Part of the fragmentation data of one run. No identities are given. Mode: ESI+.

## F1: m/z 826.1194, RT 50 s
146.0576 3
188.0693 44
189.0723 6
205.0958 10
540.0052 3
621.9224 3
622.0292 100
623.0331 13

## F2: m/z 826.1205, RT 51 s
146.0588 3
188.0688 44
189.0704 5
205.0957 13
540.0043 3
622.0286 100
623.0323 15
624.0349 3

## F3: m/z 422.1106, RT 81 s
181.0535 10
199.0634 26
215.0609 5
217.0733 58
218.0315 7
224.0253 8
225.0420 22
226.0462 5
235.0939 6
243.0542 88
244.0590 10
259.0287 6
261.0643 100
262.0681 8

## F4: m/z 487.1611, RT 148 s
146.0663 4
209.0432 3
209.0763 57
210.0842 4
226.0196 2
301.0709 100
302.0740 17
303.0430 4
303.0758 4

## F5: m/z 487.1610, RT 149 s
209.0760 33
210.0776 4
226.0241 8
301.0721 100
302.0688 14
371.0722 4

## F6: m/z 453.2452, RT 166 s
120.0788 100
121.0822 8
129.1010 11
142.0964 5
158.0900 8
173.0910 11
175.1191 18
201.0851 8
233.1631 35
243.1430 10
257.1596 7
261.1563 11
428.2235 5
445.2503 19

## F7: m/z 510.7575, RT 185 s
120.0790 15
130.0647 6
158.0902 6
172.0736 6
175.0853 14
175.1184 14
190.0854 7
217.0966 7
235.1067 100
236.1095 13
243.1438 10
263.1010 25
445.2504 17
446.2553 6

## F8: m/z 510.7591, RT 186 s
120.0780 21
130.0633 8
158.0909 7
172.0714 6
175.0853 18
175.1171 11
190.0830 8
217.0963 6
235.1061 100
236.1101 13
243.1430 7
257.1584 6
263.1014 28
445.2513 20

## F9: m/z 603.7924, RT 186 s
120.0792 100
169.0602 25
175.1175 35
233.1639 16
235.1068 29
256.0921 15
284.0869 76
302.0976 53
403.1592 26
421.1735 16
445.2509 65
446.2563 16
574.2938 61
575.2961 19

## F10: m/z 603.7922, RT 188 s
120.0788 100
158.0908 16
169.0609 28
175.1180 34
235.1060 30
243.1451 20
284.0870 54
302.0973 49
403.1605 27
421.1691 21
445.2491 60
446.2548 20
574.2983 51
575.2949 17

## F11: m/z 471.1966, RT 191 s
91.0521 1
129.0931 1
166.0291 1
183.0942 1
249.0661 1
255.1144 1
271.1451 1
289.0986 1
305.1595 1
435.2191 10
436.2283 2
471.1959 100

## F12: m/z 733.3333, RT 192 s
175.0717 30
175.1176 22
185.0550 61
187.0695 54
203.0661 28
242.0759 79
260.0860 28
341.1050 20
359.1181 19
389.1292 23
445.2501 75
574.2920 48
645.3306 100
646.3323 27

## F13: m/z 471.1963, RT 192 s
136.0740 2
202.1198 2
245.0674 3
435.2300 9
436.2206 4
471.1967 100

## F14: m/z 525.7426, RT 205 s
102.0496 18
118.0819 36
120.0778 100
129.0990 38
169.0580 40
173.0886 14
175.1049 65
201.0865 29
235.1070 22
271.1359 17
284.0828 30
302.0947 34
403.1605 15
431.1516 14

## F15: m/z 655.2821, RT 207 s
118.0838 18
120.0788 16
175.1059 38
185.0527 19
187.0709 18
232.1270 10
233.0795 13
242.0771 14
244.0916 15
277.1001 100
278.1033 17
289.1471 13
469.0787 15
561.1837 12

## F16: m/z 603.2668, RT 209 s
227.0596 16
228.0608 2
245.0686 49
246.0699 4
255.1065 3
263.0800 100
264.0832 10
271.0908 2
286.0992 3
289.0947 4
369.1521 3
415.1640 91
416.1648 16
433.1694 3

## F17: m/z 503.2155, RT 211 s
179.0570 9
203.0225 9
213.0388 7
221.0410 5
231.0537 23
249.0630 16
263.0745 5
269.2086 4
271.0853 28
275.0953 4
289.0952 100
290.1023 10
307.1028 6
377.0795 4

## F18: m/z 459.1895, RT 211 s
179.0538 6
203.0228 15
213.0443 8
227.0570 8
231.0553 44
232.0540 7
245.0702 11
245.1001 6
247.0837 12
249.0583 21
263.0775 13
271.0841 25
289.0938 100
290.1030 11

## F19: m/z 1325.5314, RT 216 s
313.1652 19
382.1667 19
497.2006 27
586.2421 22
611.2444 41
740.2906 100
741.2865 40
869.3241 44
870.3292 29
909.3225 26
926.3384 43
927.3525 21
1073.4150 29
1220.4897 19

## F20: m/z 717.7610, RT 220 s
120.0798 88
121.0826 12
177.0864 30
235.1065 16
240.1335 17
337.1473 11
382.1752 10
469.6633 14
482.6553 11
649.1917 10
682.2437 26
682.7444 17
709.2505 11
717.7633 100

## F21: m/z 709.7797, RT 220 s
120.0792 100
121.0825 20
159.0754 14
177.0849 66
199.0754 6
207.1096 15
235.1063 22
236.1091 9
240.1361 15
324.1544 7
337.1471 9
346.1493 7
479.1974 9
497.2040 9

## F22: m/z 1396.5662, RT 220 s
430.1557 20
497.2007 27
611.2442 38
657.2910 38
740.2853 100
741.2812 62
852.3123 23
869.3258 49
870.3204 33
909.3313 28
926.3531 45
927.3483 40
1073.4152 42
1074.4177 36

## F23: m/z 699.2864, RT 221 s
120.0792 100
121.0831 8
159.0751 9
177.0860 66
207.1114 13
230.0758 11
235.1071 16
240.1348 18
244.0931 8
268.1282 12
324.1533 9
337.1487 7
382.1721 11
497.2000 14

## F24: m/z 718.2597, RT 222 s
120.0793 100
177.0880 38
207.1094 13
235.1068 12
240.1347 19
268.1275 11
337.1491 11
434.1506 9
469.6697 17
482.6566 15
527.1710 18
584.6889 15
682.7480 10
718.2606 64

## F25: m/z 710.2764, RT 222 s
103.0511 7
120.0791 100
159.0741 14
177.0862 50
203.0687 5
207.1099 17
208.1098 6
235.1116 8
240.1315 13
268.1344 7
316.1181 10
337.1470 6
346.1381 12
701.2679 6

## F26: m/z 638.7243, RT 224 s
120.0783 100
121.0807 8
166.0859 14
240.1316 11
325.0958 8
437.1439 13
440.1455 13
482.6527 12
483.1541 11
491.6582 16
565.1869 28
565.6915 15
633.1789 11
638.7255 51

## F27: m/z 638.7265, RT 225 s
120.0791 100
166.0861 10
177.0991 7
240.1322 9
311.1029 8
376.1258 9
437.1444 11
482.6507 11
483.1514 7
565.1916 20
565.6936 9
616.1561 8
633.1811 8
638.7258 30

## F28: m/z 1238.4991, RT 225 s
382.1711 20
497.1973 38
594.2150 17
611.2404 33
612.2346 14
740.2842 100
741.2836 42
852.3000 23
869.3271 36
870.3341 16
909.3170 16
926.3479 29
1073.4211 19
1074.4128 14

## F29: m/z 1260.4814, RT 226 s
316.1068 5
382.1676 6
497.1977 4
585.1524 4
611.2415 8
740.2966 14
741.2983 10
764.2724 6
772.1844 5
869.3508 5
870.3260 9
1199.6381 4
1243.4606 7
1260.4824 100

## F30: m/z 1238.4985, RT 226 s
382.1678 19
497.1970 37
594.2110 17
611.2402 21
612.2260 19
723.2731 19
740.2899 100
741.2797 57
852.3189 22
869.3170 19
870.3190 21
909.2946 18
926.3511 26
1073.4249 24

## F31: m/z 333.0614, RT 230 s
132.0614 6
212.0896 20
213.0979 14
214.1027 6
217.0356 5
226.0713 34
227.0782 8
229.0980 9
240.0824 21
241.0955 100
242.0957 29
255.1132 28
256.1166 7
283.1041 12

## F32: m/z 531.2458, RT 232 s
199.0270 4
217.0363 10
235.0474 6
285.1002 22
303.1100 100
304.1136 11
321.1208 5
531.2480 9

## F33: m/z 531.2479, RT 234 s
209.0474 3
227.0580 9
245.0676 22
263.0791 23
264.0819 2
285.0997 25
286.1033 4
303.1100 100
304.1132 13
305.1135 2
321.1217 4
531.2471 6

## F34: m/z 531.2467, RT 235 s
209.0473 3
227.0573 12
245.0683 28
246.0701 3
263.0787 27
264.0823 3
285.0995 27
286.1019 4
303.1102 100
304.1131 13
305.1146 2
321.1205 4
531.2476 6

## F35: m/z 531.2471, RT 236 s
209.0483 4
227.0571 12
245.0677 30
246.0713 3
263.0790 41
264.0825 4
285.1002 23
286.0989 4
303.1100 100
304.1131 12
305.1121 2
321.1207 4
326.1278 2
531.2451 4

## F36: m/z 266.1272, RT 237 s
91.0502 12
125.0936 26
153.0206 22
171.0322 21
189.0417 54
197.0437 13
201.0392 12
207.0496 12
209.0493 35
227.0574 79
229.1416 28
245.0675 100
246.0726 16
263.0781 31

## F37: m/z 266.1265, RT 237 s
97.0967 10
107.0815 8
125.0928 15
126.0954 6
153.0209 11
171.0322 15
189.0401 34
201.0410 9
209.0467 36
227.0571 71
229.1424 13
245.0676 100
246.0747 10
263.0790 30

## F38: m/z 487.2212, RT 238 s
209.0480 6
227.0568 34
228.0620 8
244.9705 4
245.0702 62
246.0728 5
263.0790 100
264.0818 11
265.0748 5
285.0989 16
286.1011 5
303.1097 54
304.1168 8
321.1173 4

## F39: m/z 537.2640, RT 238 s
215.0652 3
223.0890 2
229.1424 3
233.0739 13
249.0618 6
251.0862 21
267.0734 6
269.1324 4
291.1164 100
292.1185 8
293.1249 2
307.1019 9

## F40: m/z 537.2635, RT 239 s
233.0709 9
249.0587 7
251.0811 11
263.0784 5
264.0783 5
269.1375 5
291.1174 100
292.1214 18
303.1126 5
307.1080 7
335.0487 4
454.7443 4

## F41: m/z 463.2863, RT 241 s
203.0671 17
204.0722 5
265.0163 3
288.1528 23
291.1104 4
313.1943 5
345.0579 3
352.9679 4
463.2867 100

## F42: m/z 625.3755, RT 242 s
331.9521 2
393.9702 4
413.9725 3
415.9703 3
455.9868 3
475.9918 4
477.9884 5
540.0038 14
541.0074 5
558.0184 4
622.0284 100
623.0327 32
625.3734 10

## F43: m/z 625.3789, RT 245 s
393.9676 4
413.9781 2
415.9731 2
455.9857 3
475.9938 4
477.9890 4
540.0085 14
541.0087 3
558.0166 5
622.0283 100
623.0319 36
625.3711 4

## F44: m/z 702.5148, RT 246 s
120.0789 20
129.1015 7
136.0715 18
141.0650 9
176.1018 12
187.0673 9
205.0942 13
221.1272 100
222.1292 11
223.1051 9
232.1395 42
347.1655 23
460.2440 12
644.0117 35

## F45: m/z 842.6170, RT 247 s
120.0794 17
127.0500 8
129.1029 10
164.1065 7
176.1039 9
177.0998 10
184.0701 12
187.0718 8
195.1190 7
221.1262 100
222.1278 7
232.1398 16
245.0792 7
249.1190 19

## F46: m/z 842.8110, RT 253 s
101.0688 7
117.0684 7
120.0771 17
129.0998 12
177.1003 13
212.0989 6
221.1271 100
222.1297 8
230.0992 6
232.1378 30
249.1211 11
250.1260 5
303.1229 5
751.1019 6

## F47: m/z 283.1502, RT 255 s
114.0894 7
141.0215 6
157.0098 6
193.0370 15
195.0313 15
213.0431 6
214.0476 6
231.0529 37
233.0573 8
235.0435 6
250.0707 6
253.0650 5
283.1485 100

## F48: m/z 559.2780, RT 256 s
119.0709 3
213.0411 5
231.0523 17
249.0615 12
299.1165 18
300.1196 5
317.0541 5
317.1263 100
318.1300 18
319.1279 4
335.1086 3
335.1429 4
340.1511 4
559.2733 4

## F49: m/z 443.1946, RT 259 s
189.0410 3
209.0490 4
227.0591 11
241.0733 25
242.0772 3
245.0685 27
246.0705 4
259.0845 66
260.0872 9
277.0952 100
278.0980 11

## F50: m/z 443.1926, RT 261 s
124.0078 4
129.1061 4
189.0413 5
209.0502 11
210.0500 5
225.1119 5
227.0583 13
241.0795 13
242.0795 4
245.0714 30
259.0845 50
260.0856 8
277.0953 100
278.0882 5

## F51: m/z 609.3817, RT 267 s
120.0810 5
136.0692 5
148.1158 4
180.1004 10
301.1592 4
303.1754 6
347.1493 8
358.1784 10
382.2122 4
554.2300 5
607.3177 6
609.3828 100

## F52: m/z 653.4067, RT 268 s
246.9763 3
622.0364 5
653.4050 100

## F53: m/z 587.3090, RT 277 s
227.0580 3
245.0679 6
263.0786 7
313.1311 28
314.1344 4
331.1415 100
332.1449 15
333.1451 3
349.1513 2
587.3097 9

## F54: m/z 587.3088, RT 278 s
227.0568 3
245.0681 6
263.0786 7
313.1304 24
314.1333 3
331.1409 100
332.1448 16
333.1440 3
587.3091 8

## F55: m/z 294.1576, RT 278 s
97.0998 13
107.0827 6
125.0944 28
153.0210 6
171.1008 6
189.0419 16
189.1110 12
209.0462 24
227.0581 54
228.0612 8
245.0681 100
246.0716 12
257.1726 11
263.0789 52

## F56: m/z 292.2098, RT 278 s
97.0982 13
107.0830 13
125.0938 48
135.0787 7
171.0288 7
171.0987 15
189.0405 14
189.1104 25
209.0457 21
227.0576 54
245.0679 100
246.0716 8
257.1702 14
263.0780 49

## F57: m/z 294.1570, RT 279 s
97.1001 20
105.0701 9
107.0841 11
125.0952 34
171.0997 11
189.0417 21
189.1103 18
209.0476 19
227.0579 39
245.0678 100
246.0686 10
257.1734 17
263.0787 35
264.0828 7

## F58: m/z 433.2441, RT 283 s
123.0792 32
125.0938 20
141.0896 9
151.0751 15
153.0900 10
171.0990 13
187.0939 9
189.1110 11
211.1302 15
227.1281 27
229.1427 100
230.1462 13
243.1601 10
331.1401 26

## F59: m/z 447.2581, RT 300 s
97.1005 22
125.0937 45
137.0580 82
153.0903 22
155.0697 50
171.1012 32
173.0794 24
189.1124 55
239.1620 34
241.1430 32
257.1731 100
258.1756 19
345.1553 29
411.2471 15

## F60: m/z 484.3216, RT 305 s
134.1012 60
175.0302 34
235.0506 51
279.1520 44
313.1275 62
331.1514 63
481.2426 100

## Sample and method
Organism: Homo sapiens
Mass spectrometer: maXis
Material: plasma
Project: S aureus infection biomarkers
Accession: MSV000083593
